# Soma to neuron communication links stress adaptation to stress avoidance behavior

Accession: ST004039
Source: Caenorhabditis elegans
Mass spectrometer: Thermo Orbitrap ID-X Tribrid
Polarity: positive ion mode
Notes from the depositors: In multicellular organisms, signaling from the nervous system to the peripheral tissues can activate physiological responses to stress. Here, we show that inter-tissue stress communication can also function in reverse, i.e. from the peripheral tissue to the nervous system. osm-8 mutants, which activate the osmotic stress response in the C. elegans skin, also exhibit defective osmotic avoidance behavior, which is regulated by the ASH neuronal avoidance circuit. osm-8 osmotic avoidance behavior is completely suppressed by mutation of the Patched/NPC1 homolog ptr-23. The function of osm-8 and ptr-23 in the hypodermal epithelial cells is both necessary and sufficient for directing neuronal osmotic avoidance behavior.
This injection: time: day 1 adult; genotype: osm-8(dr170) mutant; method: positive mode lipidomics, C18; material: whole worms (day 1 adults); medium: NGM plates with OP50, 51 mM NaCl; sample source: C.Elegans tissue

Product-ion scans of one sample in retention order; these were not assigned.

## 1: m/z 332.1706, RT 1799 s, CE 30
strong (>30%): 88.1120 119.8955 123.0804 138.9608 169.0859 279.7206 286.2907

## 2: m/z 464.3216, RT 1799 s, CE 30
strong (>30%): 57.4042 61.6087 72.1280 101.0592 193.2716 419.3118 448.2909

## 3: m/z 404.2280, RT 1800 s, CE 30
strong (>30%): 88.1121 123.0801
medium (5-30%): 59.0604 96.9065

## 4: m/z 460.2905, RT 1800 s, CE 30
strong (>30%): 59.0603 63.0391 98.9347 99.0437 113.9249 119.0854

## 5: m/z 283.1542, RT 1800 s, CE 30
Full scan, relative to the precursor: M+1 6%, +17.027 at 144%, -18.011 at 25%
strong (>30%): 50.7364 66.7607 69.5594 104.9921 110.1998 137.2126 140.5520 213.1961

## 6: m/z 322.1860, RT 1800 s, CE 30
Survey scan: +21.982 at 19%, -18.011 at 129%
strong (>30%): 55.5565 57.5995 117.9704 178.5571 179.6301 183.7372 307.5888
